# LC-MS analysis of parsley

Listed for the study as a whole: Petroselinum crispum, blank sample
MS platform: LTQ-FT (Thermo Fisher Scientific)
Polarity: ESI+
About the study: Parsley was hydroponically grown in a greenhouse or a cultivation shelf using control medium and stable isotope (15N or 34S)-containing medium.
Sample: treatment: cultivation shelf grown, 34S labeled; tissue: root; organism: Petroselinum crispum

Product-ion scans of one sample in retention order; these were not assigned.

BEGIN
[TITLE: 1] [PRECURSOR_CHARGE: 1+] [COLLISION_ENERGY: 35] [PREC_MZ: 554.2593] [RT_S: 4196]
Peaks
406.289/100
405.333/33
407.392/33
424.161/11
478.302/8
423.121/4
479.343/3
425.208/2
END

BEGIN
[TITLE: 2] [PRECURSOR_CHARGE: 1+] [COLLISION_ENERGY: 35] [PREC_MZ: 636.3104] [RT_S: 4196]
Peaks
507.223/100
361.188/84
315.172/27
404.299/20
387.255/17
490.298/16
561.303/15
211.018/14
297.135/14
618.334/7
240.166/7
325.270/5
237.127/5
488.338/5
326.396/5
327.321/4
191.248/4
385.344/4
END

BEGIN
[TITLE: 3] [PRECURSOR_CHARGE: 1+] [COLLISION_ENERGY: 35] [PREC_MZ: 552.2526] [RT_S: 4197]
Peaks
405.283/100
477.304/8
423.267/7
END

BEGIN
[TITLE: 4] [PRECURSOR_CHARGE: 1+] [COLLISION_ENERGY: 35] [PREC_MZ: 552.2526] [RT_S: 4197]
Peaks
405.316/100
406.323/44
423.114/10
477.290/9
478.317/5
424.219/5
END

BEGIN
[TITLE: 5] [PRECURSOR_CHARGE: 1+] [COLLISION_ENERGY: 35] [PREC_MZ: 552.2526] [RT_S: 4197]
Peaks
406.316/100
405.332/32
407.315/30
424.199/10
478.312/8
423.383/5
479.408/3
425.161/2
END

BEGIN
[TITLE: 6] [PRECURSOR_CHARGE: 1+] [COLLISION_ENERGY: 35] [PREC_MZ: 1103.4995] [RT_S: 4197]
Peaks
973.263/100
1028.442/61
794.719/59
1002.855/12
END

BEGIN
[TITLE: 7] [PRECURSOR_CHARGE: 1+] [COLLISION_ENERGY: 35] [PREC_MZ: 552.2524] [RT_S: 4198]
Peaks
405.245/100
477.255/8
423.209/7
END

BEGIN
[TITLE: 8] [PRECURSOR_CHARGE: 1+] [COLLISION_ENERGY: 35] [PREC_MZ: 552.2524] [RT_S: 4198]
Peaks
405.277/100
406.394/34
423.092/10
477.278/8
478.290/3
424.208/3
END

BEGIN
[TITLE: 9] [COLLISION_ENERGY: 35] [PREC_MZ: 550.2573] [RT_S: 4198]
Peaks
403.293/100
475.309/8
421.116/8
END

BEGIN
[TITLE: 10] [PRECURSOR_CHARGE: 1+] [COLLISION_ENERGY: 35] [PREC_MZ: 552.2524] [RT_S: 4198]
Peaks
406.310/100
405.313/33
407.322/27
424.194/11
478.325/7
423.090/3
479.415/3
535.331/2
180.977/2
END

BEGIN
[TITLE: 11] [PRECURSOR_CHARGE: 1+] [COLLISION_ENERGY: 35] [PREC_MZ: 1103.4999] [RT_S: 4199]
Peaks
359.077/100
576.493/46
956.809/45
668.311/44
END

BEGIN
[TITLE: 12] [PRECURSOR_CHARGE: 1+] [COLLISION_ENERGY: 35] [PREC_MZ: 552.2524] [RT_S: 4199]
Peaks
405.269/100
477.262/9
423.373/6
422.730/3
END

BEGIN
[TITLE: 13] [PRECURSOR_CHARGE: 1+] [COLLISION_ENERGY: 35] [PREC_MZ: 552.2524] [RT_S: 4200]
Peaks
405.315/100
406.296/34
423.161/11
477.247/7
478.360/4
424.213/3
END

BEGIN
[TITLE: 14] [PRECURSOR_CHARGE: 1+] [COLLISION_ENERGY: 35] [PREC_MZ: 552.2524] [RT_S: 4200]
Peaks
406.301/100
405.336/29
407.287/24
424.190/10
478.195/9
423.325/4
479.259/3
535.312/2
181.006/2
END

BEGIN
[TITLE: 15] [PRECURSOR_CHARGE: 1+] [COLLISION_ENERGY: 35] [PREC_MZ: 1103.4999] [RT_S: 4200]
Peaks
475.507/100
1043.832/58
906.720/37
END

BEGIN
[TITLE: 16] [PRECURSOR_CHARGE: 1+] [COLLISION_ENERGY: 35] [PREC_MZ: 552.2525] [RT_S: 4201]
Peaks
405.280/100
477.368/9
423.121/9
END

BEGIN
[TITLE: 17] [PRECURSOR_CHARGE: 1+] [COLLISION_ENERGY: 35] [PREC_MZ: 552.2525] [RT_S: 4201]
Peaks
405.309/100
406.409/38
423.094/12
477.369/7
424.240/4
478.369/3
END

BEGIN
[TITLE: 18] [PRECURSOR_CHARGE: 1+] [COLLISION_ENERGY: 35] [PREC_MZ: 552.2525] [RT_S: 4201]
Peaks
406.325/100
405.350/30
407.285/24
424.183/11
478.406/7
423.159/3
477.760/3
479.440/2
END

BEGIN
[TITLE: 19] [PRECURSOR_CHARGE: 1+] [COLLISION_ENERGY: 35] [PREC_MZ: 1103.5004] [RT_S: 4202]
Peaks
1085.581/100
1071.004/18
END

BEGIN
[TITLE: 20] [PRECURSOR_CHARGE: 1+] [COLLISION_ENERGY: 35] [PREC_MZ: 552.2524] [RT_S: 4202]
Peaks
405.289/100
477.291/9
423.203/7
END

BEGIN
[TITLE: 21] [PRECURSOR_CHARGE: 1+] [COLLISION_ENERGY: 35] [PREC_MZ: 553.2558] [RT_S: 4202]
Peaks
405.332/100
406.289/27
423.207/10
477.267/7
478.361/2
424.226/2
181.028/2
END

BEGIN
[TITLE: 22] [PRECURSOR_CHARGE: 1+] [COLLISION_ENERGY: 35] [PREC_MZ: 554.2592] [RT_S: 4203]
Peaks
406.289/100
405.345/31
407.295/23
424.184/11
478.356/8
423.263/4
535.307/2
181.046/2
END

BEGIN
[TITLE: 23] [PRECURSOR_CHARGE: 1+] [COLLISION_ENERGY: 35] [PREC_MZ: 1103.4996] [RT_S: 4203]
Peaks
646.702/100
916.330/57
1071.674/52
1002.932/48
794.266/36
1041.739/31
452.290/25
1029.051/24
328.193/16
END

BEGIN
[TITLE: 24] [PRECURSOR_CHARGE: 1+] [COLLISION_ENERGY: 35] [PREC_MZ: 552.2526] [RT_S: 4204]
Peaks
405.274/100
423.120/8
477.338/7
END

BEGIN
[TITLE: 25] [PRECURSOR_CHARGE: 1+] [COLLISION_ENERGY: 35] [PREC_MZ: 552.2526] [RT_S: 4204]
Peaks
405.309/100
406.298/43
423.176/11
477.300/7
478.321/3
424.292/3
181.053/2
END

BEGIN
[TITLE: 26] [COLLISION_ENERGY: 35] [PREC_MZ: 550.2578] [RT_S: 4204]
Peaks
403.315/100
475.316/8
421.275/7
END

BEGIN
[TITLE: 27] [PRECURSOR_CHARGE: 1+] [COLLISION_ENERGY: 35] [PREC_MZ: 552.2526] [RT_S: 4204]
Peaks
406.323/100
405.303/26
407.328/20
424.198/9
478.328/9
423.382/4
END

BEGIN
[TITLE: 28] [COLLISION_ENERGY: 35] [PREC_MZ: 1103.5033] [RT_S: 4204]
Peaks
991.901/100
1000.109/55
855.521/47
1001.083/42
932.127/29
1085.453/22
899.578/20
END

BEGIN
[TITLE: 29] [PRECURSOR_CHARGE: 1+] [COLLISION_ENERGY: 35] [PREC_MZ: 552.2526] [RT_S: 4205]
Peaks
405.286/100
406.282/31
423.186/9
477.273/8
424.158/3
181.075/2
478.370/2
END

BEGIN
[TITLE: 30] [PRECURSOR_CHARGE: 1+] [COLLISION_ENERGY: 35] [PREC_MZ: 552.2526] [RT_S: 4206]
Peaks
406.293/100
405.303/31
407.328/25
424.141/11
478.377/8
423.162/3
535.354/2
END

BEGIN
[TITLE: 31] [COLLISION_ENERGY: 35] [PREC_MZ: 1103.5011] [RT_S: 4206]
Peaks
941.618/100
958.767/93
974.815/83
540.446/42
793.839/28
1028.972/28
END

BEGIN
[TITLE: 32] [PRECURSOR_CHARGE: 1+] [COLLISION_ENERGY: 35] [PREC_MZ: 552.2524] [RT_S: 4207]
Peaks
405.241/100
477.289/8
423.108/8
END

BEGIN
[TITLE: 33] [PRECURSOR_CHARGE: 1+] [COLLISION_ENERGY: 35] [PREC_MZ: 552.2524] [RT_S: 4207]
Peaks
405.330/100
406.291/28
423.171/10
477.296/7
424.134/3
478.319/3
181.078/2
END

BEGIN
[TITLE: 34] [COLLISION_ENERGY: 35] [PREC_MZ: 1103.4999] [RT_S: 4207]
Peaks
1040.762/100
751.417/79
1072.913/73
END

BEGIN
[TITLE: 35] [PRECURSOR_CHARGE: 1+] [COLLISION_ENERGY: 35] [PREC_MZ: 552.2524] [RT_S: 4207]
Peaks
406.314/100
405.288/29
407.379/24
424.187/11
478.357/8
423.166/3
479.443/3
535.231/3
END

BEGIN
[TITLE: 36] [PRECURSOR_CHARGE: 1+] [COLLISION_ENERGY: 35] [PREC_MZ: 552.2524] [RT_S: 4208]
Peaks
405.273/100
477.375/8
423.299/7
END

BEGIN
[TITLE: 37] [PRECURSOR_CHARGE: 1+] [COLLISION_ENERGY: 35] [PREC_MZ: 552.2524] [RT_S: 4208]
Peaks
405.293/100
406.285/51
423.159/12
477.285/7
478.377/5
424.262/3
181.028/2
END

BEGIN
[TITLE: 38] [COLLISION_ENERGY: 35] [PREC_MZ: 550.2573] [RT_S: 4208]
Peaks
403.292/100
475.274/9
421.289/7
END

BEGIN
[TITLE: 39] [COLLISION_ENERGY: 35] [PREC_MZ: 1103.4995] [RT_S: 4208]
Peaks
1028.469/100
974.763/85
885.306/63
926.835/22
860.428/15
END

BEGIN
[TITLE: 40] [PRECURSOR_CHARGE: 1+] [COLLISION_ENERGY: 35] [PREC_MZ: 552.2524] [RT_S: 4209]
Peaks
406.313/100
405.299/30
407.300/22
424.203/10
478.311/8
423.179/3
479.286/2
180.959/2
END

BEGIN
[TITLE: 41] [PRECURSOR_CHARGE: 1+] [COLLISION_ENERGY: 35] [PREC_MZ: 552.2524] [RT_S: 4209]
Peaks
405.280/100
423.168/8
477.270/8
END

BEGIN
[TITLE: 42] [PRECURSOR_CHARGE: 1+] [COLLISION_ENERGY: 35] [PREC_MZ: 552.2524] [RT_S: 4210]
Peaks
405.295/100
406.299/38
423.127/11
477.294/8
424.216/3
478.372/3
181.015/2
END

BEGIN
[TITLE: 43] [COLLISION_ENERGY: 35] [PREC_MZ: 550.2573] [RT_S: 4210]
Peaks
403.299/100
421.274/8
475.311/8
END

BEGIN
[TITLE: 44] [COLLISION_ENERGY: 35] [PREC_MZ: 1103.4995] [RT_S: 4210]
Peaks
921.652/100
641.079/98
683.206/90
1028.563/60
671.456/44
END

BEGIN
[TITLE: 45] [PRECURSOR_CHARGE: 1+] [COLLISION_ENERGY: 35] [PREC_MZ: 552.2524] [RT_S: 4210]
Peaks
406.314/100
405.344/31
407.384/26
424.174/12
478.310/8
423.168/3
479.421/2
END

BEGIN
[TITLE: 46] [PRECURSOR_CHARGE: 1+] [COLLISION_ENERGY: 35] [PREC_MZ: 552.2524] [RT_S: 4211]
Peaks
405.258/100
423.092/7
477.400/7
END

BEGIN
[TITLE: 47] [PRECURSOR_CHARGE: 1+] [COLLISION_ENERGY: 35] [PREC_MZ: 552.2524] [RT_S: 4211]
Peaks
405.291/100
406.318/30
423.170/12
477.297/7
478.373/3
424.258/2
END

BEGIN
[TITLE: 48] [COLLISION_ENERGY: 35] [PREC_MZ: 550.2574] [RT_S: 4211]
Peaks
403.288/100
475.309/9
421.173/9
END

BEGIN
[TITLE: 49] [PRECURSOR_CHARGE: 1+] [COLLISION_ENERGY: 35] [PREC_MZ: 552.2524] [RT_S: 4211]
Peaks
406.313/100
405.339/28
407.294/26
424.205/10
478.311/7
423.339/4
479.455/3
477.478/2
535.319/2
END

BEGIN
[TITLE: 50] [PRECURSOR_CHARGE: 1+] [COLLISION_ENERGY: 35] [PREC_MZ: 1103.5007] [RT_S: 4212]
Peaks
1085.841/100
756.515/89
956.357/52
534.177/51
END

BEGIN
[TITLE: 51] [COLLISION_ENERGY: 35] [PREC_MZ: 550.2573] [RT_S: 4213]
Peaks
403.298/100
475.361/8
421.171/6
END

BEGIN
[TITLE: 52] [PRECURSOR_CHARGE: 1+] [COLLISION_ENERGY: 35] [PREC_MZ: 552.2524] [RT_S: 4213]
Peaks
406.313/100
405.322/27
407.287/21
424.180/11
478.315/8
423.182/2
479.420/2
END

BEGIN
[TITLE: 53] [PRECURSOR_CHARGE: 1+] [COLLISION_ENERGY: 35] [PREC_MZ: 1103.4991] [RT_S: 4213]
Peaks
666.276/100
427.242/67
974.636/55
930.706/51
923.858/38
968.971/32
903.864/29
716.840/22
END

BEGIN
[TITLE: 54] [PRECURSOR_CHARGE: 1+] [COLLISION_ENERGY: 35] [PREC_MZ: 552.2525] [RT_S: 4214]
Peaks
405.286/100
406.302/44
423.097/11
477.320/8
424.127/4
478.404/4
181.038/3
END

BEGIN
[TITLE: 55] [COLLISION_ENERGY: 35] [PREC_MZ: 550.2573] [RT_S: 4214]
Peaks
403.290/100
475.288/8
421.209/8
END

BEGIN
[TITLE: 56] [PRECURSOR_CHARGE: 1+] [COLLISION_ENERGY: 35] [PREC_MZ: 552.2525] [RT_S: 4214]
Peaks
406.285/100
405.326/32
407.324/24
424.251/11
478.326/7
423.319/4
479.306/3
477.707/3
535.310/2
181.075/2
END

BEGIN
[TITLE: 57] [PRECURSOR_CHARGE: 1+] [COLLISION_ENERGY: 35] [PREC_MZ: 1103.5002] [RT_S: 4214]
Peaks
1085.917/100
1075.851/87
974.683/85
803.956/56
589.398/44
948.436/32
END

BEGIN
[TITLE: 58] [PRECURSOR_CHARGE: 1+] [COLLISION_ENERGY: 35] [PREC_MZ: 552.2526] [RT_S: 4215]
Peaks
405.276/100
477.340/8
423.209/6
END

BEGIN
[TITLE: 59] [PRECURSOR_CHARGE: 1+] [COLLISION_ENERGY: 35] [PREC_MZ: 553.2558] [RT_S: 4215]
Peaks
405.288/100
406.379/64
423.180/11
477.292/6
478.376/6
424.263/5
END

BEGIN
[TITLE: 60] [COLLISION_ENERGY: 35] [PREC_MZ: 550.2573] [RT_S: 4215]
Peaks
403.274/100
475.280/8
421.329/7
420.722/2
END

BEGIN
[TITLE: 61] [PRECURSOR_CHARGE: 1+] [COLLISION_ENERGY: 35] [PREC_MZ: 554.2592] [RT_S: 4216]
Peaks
406.296/100
405.285/31
407.277/28
424.186/9
478.349/7
423.257/5
479.461/2
END

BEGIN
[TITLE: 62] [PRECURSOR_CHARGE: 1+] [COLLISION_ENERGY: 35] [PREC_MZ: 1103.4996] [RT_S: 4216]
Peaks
1084.225/100
829.192/70
974.609/54
991.265/31
717.287/17
END

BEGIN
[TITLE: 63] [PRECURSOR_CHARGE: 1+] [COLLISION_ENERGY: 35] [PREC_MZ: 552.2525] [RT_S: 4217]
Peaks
405.283/100
477.291/9
423.182/7
END

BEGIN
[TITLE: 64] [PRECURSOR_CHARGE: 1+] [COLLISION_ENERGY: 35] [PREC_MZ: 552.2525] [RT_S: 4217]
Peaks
405.275/100
406.293/58
423.232/9
477.327/7
478.363/5
424.260/3
END

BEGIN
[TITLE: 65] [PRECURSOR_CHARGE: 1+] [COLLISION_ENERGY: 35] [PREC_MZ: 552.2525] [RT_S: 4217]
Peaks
406.294/100
405.342/28
407.262/18
424.197/11
478.320/8
423.201/4
479.390/2
181.063/2
END

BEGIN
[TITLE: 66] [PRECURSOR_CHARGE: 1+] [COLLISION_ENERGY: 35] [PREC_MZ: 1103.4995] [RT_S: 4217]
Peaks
943.754/100
813.719/83
684.567/69
456.687/54
1066.332/49
1085.741/46
794.943/41
966.377/41
574.695/40
496.454/38
973.335/29
1084.548/28
955.450/24
500.664/18
883.492/18
END

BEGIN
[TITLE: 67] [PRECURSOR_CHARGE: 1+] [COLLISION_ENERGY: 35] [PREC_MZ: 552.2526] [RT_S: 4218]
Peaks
405.298/100
477.252/8
423.184/8
END

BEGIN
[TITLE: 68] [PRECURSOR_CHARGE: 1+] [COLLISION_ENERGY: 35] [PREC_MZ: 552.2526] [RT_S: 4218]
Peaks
405.330/100
406.290/31
423.128/12
477.291/7
478.352/3
424.273/3
310.149/2
END

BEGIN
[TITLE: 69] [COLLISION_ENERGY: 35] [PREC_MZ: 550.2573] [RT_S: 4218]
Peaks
403.300/100
475.276/8
421.265/7
END

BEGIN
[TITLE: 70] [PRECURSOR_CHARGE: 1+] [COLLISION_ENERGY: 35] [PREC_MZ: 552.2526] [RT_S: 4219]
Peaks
406.336/100
407.276/35
478.171/9
424.188/8
423.326/5
479.324/3
425.160/3
535.409/2
181.078/2
END

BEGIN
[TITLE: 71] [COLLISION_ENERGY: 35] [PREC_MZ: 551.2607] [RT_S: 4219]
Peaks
403.277/100
404.321/29
421.135/10
475.319/7
422.174/4
476.350/3
532.376/2
END

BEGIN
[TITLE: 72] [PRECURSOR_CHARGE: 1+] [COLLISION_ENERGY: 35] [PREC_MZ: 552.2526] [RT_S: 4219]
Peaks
405.270/100
423.217/7
477.400/6
END

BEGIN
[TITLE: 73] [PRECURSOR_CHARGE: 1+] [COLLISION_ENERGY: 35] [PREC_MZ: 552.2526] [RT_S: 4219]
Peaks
405.329/100
406.289/32
423.144/12
477.341/7
478.418/3
424.306/3
181.076/2
END

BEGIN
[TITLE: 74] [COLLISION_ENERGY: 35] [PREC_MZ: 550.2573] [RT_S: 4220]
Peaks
403.273/100
475.407/8
421.294/7
END
